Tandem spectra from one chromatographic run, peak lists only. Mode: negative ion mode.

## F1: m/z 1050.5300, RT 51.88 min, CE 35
1032.5164: 999
885.4899: 211
674.4348: 175
733.5134: 167
374.2308: 158
841.5408: 81
489.4122: 72
988.5670: 52
656.4843: 36
715.4158: 36
471.4279: 35
804.5192: 28
357.1790: 22
774.5505: 21
560.5114: 20
675.5055: 18
803.4479: 18
786.3761: 13
889.4980: 13
542.3461: 13
903.6047: 13
768.4058: 11

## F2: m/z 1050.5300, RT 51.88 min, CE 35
1033.5107: 999
1032.5009: 884
674.4673: 227
374.3145: 218
733.4202: 201
885.3499: 199
886.4651: 170
489.3972: 114
675.4434: 105
734.4651: 81
842.5837: 74
989.5730: 58
841.4471: 57
490.3390: 39
988.5869: 39
375.2639: 38
716.6182: 35
715.4573: 33
656.3041: 31
804.5195: 27
786.5471: 26
471.3882: 24
769.4896: 20
805.3838: 19
560.7369: 18
430.3797: 18
676.7323: 17
803.6138: 17

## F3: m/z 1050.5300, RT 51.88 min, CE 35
1033.5094: 999
1034.4961: 372
886.4839: 165
734.4712: 148
675.4375: 144
374.2380: 103
674.4086: 78
842.5172: 71
375.2572: 67
733.5052: 61
489.3369: 59
490.3646: 56
887.5192: 50
885.6384: 50
989.4412: 44
676.4595: 35
735.5419: 32
716.4289: 30
805.5634: 30
804.4457: 25
843.4669: 21
657.4742: 21
990.5968: 19
775.4369: 15
376.3884: 12
715.5345: 12
1015.5049: 11
560.5134: 11

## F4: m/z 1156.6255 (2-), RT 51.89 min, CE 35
1134.9006: 999
1112.9901: 416

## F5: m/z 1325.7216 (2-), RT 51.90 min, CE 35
1303.6680: 999
1281.7281: 355
1294.6772: 11

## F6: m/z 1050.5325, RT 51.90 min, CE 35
1032.5814: 999
674.4105: 178
885.5354: 164
733.4886: 158
374.2725: 128
489.4087: 83
841.6029: 66
988.6427: 54
656.3057: 39
715.4113: 36
675.5293: 28
804.5016: 27
471.3661: 21
357.2738: 18
768.4639: 17
560.2262: 17
786.2725: 15
542.3928: 15
803.5778: 14
867.4047: 14
1006.6655: 13
774.4515: 12

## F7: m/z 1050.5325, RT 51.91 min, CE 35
1032.5063: 999
1033.5116: 981
885.4314: 246
674.4258: 230
733.4111: 216
374.1998: 199
675.4739: 167
886.5062: 138
489.3178: 123
841.4590: 101
734.5219: 99
842.5645: 67
375.3054: 66
989.6432: 55
804.5804: 47
988.5957: 44
715.4030: 39
560.4014: 34
657.5216: 34
656.4901: 34
490.3740: 33
716.3428: 32
471.3883: 26
803.5253: 24
357.3145: 24
542.3517: 22
671.4577: 17
561.3597: 17

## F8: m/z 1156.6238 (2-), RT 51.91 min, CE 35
1135.2927: 999
1113.3995: 400

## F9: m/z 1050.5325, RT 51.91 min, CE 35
1033.5151: 999
1034.5466: 725
886.4723: 191
675.4873: 152
734.4786: 143
374.2304: 115
887.5398: 102
375.3672: 82
676.4730: 78
842.4819: 77
674.5486: 75
489.3174: 72
733.5693: 71
490.3432: 64
735.5163: 51
989.5276: 45
885.4808: 43
990.6169: 43
805.4622: 41
716.5139: 38
843.5691: 34
804.4023: 26
717.4532: 21
657.5190: 21
561.4221: 17
656.5590: 15
560.3450: 14
376.3981: 13

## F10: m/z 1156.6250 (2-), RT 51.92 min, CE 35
1135.2958: 999
1113.3790: 417
1136.1239: 29

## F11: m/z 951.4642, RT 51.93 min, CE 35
933.4405: 999
783.5106: 246
521.3005: 232
636.4549: 194
786.4760: 107
557.4463: 87
742.5330: 67
889.5661: 67
618.3744: 42
539.4538: 29
374.3044: 24
411.3326: 17
915.4790: 16
765.5063: 15
410.4284: 14
422.2823: 11
675.5418: 11
477.3889: 11

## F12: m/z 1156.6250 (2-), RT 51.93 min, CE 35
1136.1007: 999
1114.0654: 400
1114.7673: 41

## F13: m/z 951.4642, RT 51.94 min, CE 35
933.5013: 999
934.4788: 493
783.4755: 278
521.3145: 232
636.3686: 224
557.3795: 115
784.5062: 100
786.3804: 89
742.4500: 72
522.3278: 69
637.5110: 62
889.5248: 48
787.4664: 40
743.5546: 40
618.4683: 39
539.4802: 34
558.4515: 34
890.6238: 27
374.2902: 23
410.2881: 19
422.3459: 17
915.5882: 17
411.2938: 15
619.4236: 14
765.4841: 13
656.3758: 12
429.3793: 11
916.5343: 11

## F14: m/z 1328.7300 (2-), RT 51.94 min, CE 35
1305.7246: 999
1283.8967: 268
1283.2750: 54

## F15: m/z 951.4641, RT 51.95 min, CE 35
933.4610: 999
783.5319: 234
521.4188: 225
636.4039: 174
786.4944: 100
557.4063: 89
742.4860: 68
889.6153: 64
618.4490: 35
539.3552: 30
915.5521: 28
374.1884: 22
765.3830: 15
527.4778: 12
656.4910: 11
410.3884: 11

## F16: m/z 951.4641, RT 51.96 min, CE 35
933.4937: 999
934.4944: 565
783.4745: 261
521.3206: 224
636.4528: 218
784.4690: 128
557.4197: 116
786.4667: 82
522.3716: 76
637.3873: 67
742.4930: 60
618.4373: 50
889.4830: 38
539.4760: 37
787.4781: 35
558.4385: 31
890.5293: 29
374.2549: 28
743.5668: 27
915.5292: 17
765.4620: 15
410.3769: 14
411.3446: 14
527.5180: 13
477.4965: 12
619.5294: 11
429.4178: 11
675.4406: 10

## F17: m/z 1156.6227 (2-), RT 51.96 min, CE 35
1135.9955: 999
1114.2805: 292
1113.5884: 109

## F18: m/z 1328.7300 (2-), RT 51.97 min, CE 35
1305.8394: 999
1283.8174: 349
1305.1917: 68

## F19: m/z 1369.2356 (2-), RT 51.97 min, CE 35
1347.1382: 999
1347.7672: 856
1350.6482: 682
1325.4265: 632
1351.6140: 364
1219.7433: 204
521.4517: 169
1008.5782: 128
1057.6438: 97
522.5505: 87
1175.7595: 76
1307.3525: 65
474.4894: 63
1174.7528: 61
893.5323: 57
1218.8018: 56
1009.6075: 53
1316.5453: 51
1137.6951: 50
894.5931: 46
1985.5800: 45
1007.5042: 45
1076.5391: 42
753.6329: 40
1350.0364: 38
766.4780: 36
475.6035: 36
1176.4944: 35

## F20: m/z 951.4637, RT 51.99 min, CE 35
933.4626: 999
783.4794: 231
521.3217: 220
636.4017: 182
557.4319: 112
742.5274: 88
786.4885: 82
889.4984: 41
618.3758: 39
374.2792: 22
539.4462: 22
915.6063: 19
411.2770: 17
410.3612: 16
765.5189: 12
422.3245: 12

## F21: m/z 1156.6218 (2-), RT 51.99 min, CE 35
1136.2179: 999
1114.0325: 546
1135.5864: 268

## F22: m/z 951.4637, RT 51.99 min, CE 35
933.4984: 999
934.5369: 512
783.4853: 307
521.3433: 253
636.3796: 222
784.4667: 132
557.3574: 123
786.4035: 113
742.4625: 80
522.3661: 74
637.4957: 68
618.4414: 47
889.5726: 46
787.4963: 40
743.5406: 37
558.4534: 35
539.3551: 33
890.5897: 30
374.2128: 22
411.3318: 21
619.5218: 20
410.2456: 19
915.4930: 18
422.3722: 18
916.6269: 14
656.4672: 12
765.3895: 11
657.5654: 11

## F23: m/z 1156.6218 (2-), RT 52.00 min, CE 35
1136.2390: 999
1114.3030: 378

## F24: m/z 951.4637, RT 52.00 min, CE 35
934.4431: 999
935.5595: 516
784.4625: 246
522.4026: 151
637.3511: 149
521.3260: 111
787.4980: 96
785.4587: 86
636.4222: 82
783.6496: 80
558.3528: 72
743.4257: 63
638.4969: 54
557.4132: 49
890.5031: 46
523.4572: 36
788.4713: 35
619.4310: 34
744.4904: 27
891.5695: 25
786.4710: 25
559.4638: 23
742.4748: 22
916.4090: 20
618.5591: 18
411.3502: 17
540.4464: 17
410.1696: 16

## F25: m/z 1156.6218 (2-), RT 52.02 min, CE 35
1136.1858: 999
1114.0837: 291
1114.7471: 79

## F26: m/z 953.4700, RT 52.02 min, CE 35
934.4538: 999
935.5501: 334
784.4618: 219
637.4202: 137
522.3654: 126
521.2421: 104
787.4318: 79
636.3879: 65
558.4039: 57
557.3710: 53
783.4465: 53
890.4910: 49
785.4930: 46
743.5420: 43
523.4507: 30
638.4910: 29
786.5339: 26
619.3748: 26
618.3799: 23
891.6721: 19
766.4837: 18
742.6877: 17
916.3942: 16
788.4703: 16
375.1930: 15
539.3903: 14
559.4794: 13
620.4543: 11

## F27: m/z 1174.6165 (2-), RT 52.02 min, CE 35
1157.6270: 999
999.4642: 256
1113.6793: 99
1156.8982: 75
955.5654: 37
1152.8353: 27
1001.5889: 21
1017.0072: 18
684.2111: 14
1131.2131: 13
981.8383: 12
1044.9005: 12
1139.5339: 11

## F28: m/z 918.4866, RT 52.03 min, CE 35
790.4420: 999
773.4893: 467
693.5669: 361
901.4568: 279
876.4772: 217
900.5517: 190
788.5049: 59
772.6686: 56
467.3134: 43
731.4789: 37
711.4745: 34
339.3012: 33
676.5183: 29
625.4697: 29
580.4343: 24
748.4570: 23
787.3818: 23
899.4946: 19
564.4318: 17
581.4041: 15
583.5657: 15
753.5278: 13
804.5394: 12
756.5435: 11
304.2287: 10

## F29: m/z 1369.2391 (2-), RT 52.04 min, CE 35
1347.1365: 999
1350.6770: 561
1325.1599: 375
1219.6415: 100
1351.7515: 95
1007.7683: 64
1008.7858: 58
521.5463: 58
1057.6244: 49
1326.6061: 48
522.5375: 44
1218.9958: 41
1175.8345: 38
1347.8655: 33
1175.0258: 29
1983.1638: 29
1200.7753: 27
523.3558: 23
1316.0984: 22
1173.7666: 21
1306.5935: 20
474.3575: 20
473.3178: 19
893.6595: 17
1006.4900: 17
765.2309: 16
1193.5558: 16
1104.2437: 16

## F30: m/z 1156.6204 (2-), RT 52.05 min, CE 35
1136.2848: 999
1114.3326: 370

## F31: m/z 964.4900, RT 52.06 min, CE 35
884.6296: 999
946.3618: 787
920.7387: 539
933.3508: 475
790.5223: 325
882.5665: 150
793.8088: 121
919.5094: 118
942.2869: 115
876.6917: 106
713.7864: 77
928.4365: 76
929.1757: 68
860.4858: 57
792.6249: 53
902.5058: 50
779.5956: 48
947.0994: 48
665.5795: 47
883.9631: 45
904.2278: 31
859.3707: 30
721.4711: 27
627.6370: 25
949.6409: 25
783.5981: 23
833.1262: 22
934.1124: 20

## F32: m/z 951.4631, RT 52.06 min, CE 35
934.4719: 999
935.4742: 489
784.4855: 262
522.3878: 180
637.4163: 155
521.3214: 137
787.4861: 108
558.3174: 93
785.4666: 85
636.4474: 80
783.5817: 75
557.3169: 68
890.6205: 65
743.4527: 62
638.4488: 40
786.6299: 37
619.3952: 37
523.4347: 36
744.5704: 33
891.6868: 30
788.5115: 28
540.3381: 24
916.4644: 22
559.4886: 20
411.2643: 19
618.4462: 19
374.2947: 19
742.4819: 18

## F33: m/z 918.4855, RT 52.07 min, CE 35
790.4877: 999
773.4481: 528
693.5167: 329
901.5131: 287
900.5432: 193
876.5049: 189
788.5196: 46
467.3250: 46
339.2966: 39
676.5658: 38
731.3169: 34
711.4656: 33
625.5295: 31
580.4219: 25
583.4895: 22
899.4335: 21
787.5792: 18
748.7197: 17
753.4836: 15
756.4703: 14
746.5602: 12
563.7262: 11
651.5964: 11
564.6215: 10

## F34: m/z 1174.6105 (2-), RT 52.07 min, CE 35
1157.4984: 999
999.4791: 206
1113.4758: 79
955.4302: 53
1017.5778: 40
1152.9746: 31
919.5442: 24
1101.9758: 17
1060.4032: 16

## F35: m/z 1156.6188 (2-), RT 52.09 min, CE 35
1134.7104: 999
1112.7897: 450

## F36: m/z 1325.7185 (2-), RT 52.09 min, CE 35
1303.9301: 999
1282.0138: 332
1303.2788: 34
1304.7527: 12

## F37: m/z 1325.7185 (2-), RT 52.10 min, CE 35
1970.7489: 999
1104.4623: 257
1303.7073: 91
1225.3730: 62
1307.8571: 50
1281.6699: 45
1303.0227: 43
1979.6093: 43
1113.3280: 40
1147.3696: 39
528.4331: 39
955.1946: 35
1006.4384: 35
1310.1125: 34
1306.6823: 28
1969.4700: 26
1849.6022: 21
1975.9749: 18
1832.4010: 18
1368.8175: 17
1926.7133: 17
1095.2164: 17
894.7762: 16
1691.6549: 14
1946.1366: 14
1136.2441: 14
1902.0736: 14
1982.4114: 13

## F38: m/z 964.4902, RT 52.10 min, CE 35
946.5745: 999
884.5571: 874
920.6489: 634
790.5405: 412
902.5947: 372
941.8987: 304
919.2997: 288
929.5565: 282
789.5588: 280
666.5891: 256
860.4315: 160
631.1353: 152
778.7183: 151
882.3641: 134
876.6873: 130
381.6638: 118
806.4440: 86
737.5812: 85
339.3409: 75
637.7175: 51
788.4427: 46
883.5008: 43
395.0221: 43
825.9503: 42
877.3149: 40
949.5350: 40
858.3008: 28
922.1719: 19

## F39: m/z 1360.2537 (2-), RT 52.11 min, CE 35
1338.1852: 999
1316.3010: 404

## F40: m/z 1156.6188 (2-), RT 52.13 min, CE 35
1134.7195: 999
1112.7981: 478

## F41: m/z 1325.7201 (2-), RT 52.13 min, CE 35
1303.8865: 999
1281.9746: 328

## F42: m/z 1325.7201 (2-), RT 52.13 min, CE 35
1104.1042: 999
1104.7109: 879
1310.6357: 513
1306.8680: 481
1303.6746: 438
999.5476: 420
1278.9005: 258
1307.7755: 253
968.6770: 203
808.9673: 187
1302.7607: 181
1281.7014: 180
1969.1234: 173
473.1097: 155
1008.2671: 137
1225.6500: 135
1176.5924: 116
1608.0184: 103
1691.7794: 101
1280.6702: 94
923.6354: 94
1095.3748: 92
1301.8755: 89
1449.7435: 87
1267.0063: 86
1279.8843: 84
1288.3574: 80
1227.9088: 80

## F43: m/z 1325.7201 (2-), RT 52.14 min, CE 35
1304.3936: 999
1282.4271: 325

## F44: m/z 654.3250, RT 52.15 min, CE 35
313.2092: 999
340.2612: 275
441.2856: 175
525.4606: 130
481.3487: 49
295.1084: 48
479.2966: 46
636.3159: 46
523.2723: 45
357.2812: 45
296.2986: 34
593.4545: 32
609.2130: 27
559.4496: 26
196.0326: 25
184.0991: 24
543.4836: 23
637.3468: 22
442.3392: 20
209.0940: 19
560.3679: 19
537.3951: 14
350.3055: 13
610.5147: 12
314.2302: 12
609.8989: 12
294.0803: 12
495.2169: 11

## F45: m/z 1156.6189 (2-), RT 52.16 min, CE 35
1134.8145: 999
1112.8147: 469
1134.2073: 68

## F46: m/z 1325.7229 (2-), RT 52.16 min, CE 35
1304.0103: 999
1282.0597: 275
1968.6062: 109
1303.3530: 70
1281.4036: 32
1985.5681: 23
1294.9847: 12

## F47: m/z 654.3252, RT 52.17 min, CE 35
313.1401: 999
340.2123: 254
441.2532: 160
525.4297: 92
357.3152: 54
481.3879: 40
296.3377: 36
559.3325: 33
523.4332: 30
209.1367: 27
479.3855: 25
537.3502: 23
610.4723: 21
636.6370: 19
644.8362: 18
608.9776: 18
637.3738: 17
543.3621: 17
183.9993: 15
196.1057: 14
317.1712: 14
229.0305: 11
314.2354: 11
442.3688: 10

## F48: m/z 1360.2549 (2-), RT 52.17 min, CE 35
1338.1552: 999
1316.2324: 364
1329.2780: 12
1316.9163: 11

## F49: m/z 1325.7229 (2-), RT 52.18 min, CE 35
1303.7886: 999
1104.6003: 533
1303.0653: 484
1281.7478: 430
1310.6938: 142
977.9988: 120
1877.3586: 77
1225.7061: 77
924.8938: 69
1990.8334: 65
1112.6448: 64
988.7085: 63
1295.2987: 56
1144.9763: 48
1263.1663: 48
1936.6044: 46
1927.0111: 43
716.4733: 42
1095.3500: 42
1426.9209: 40
1244.7024: 36
1168.5686: 35
1878.4016: 33
1306.4709: 32
627.4255: 32
1063.0234: 29
1995.9817: 28
1976.1975: 27

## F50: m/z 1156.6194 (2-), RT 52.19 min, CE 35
1134.4912: 999
1112.6250: 520
1945.8624: 19

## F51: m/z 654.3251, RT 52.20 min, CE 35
313.2060: 999
340.2306: 270
525.3886: 133
441.2658: 133
559.3141: 45
479.4127: 45
523.2628: 43
357.3682: 43
295.1736: 40
609.2883: 30
481.4016: 28
296.3118: 28
537.4589: 26
593.5307: 26
209.2336: 26
314.1384: 25
636.4551: 23
610.3160: 21
459.2676: 19
294.1661: 18
543.4584: 16
278.1244: 14
196.0959: 14
495.3564: 13
468.3118: 13
635.6850: 11
637.3419: 11
229.1979: 11

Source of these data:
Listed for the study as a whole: food metagenome, blank sample
Acquired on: LTQ-FT (Thermo Fisher Scientific)
Sample: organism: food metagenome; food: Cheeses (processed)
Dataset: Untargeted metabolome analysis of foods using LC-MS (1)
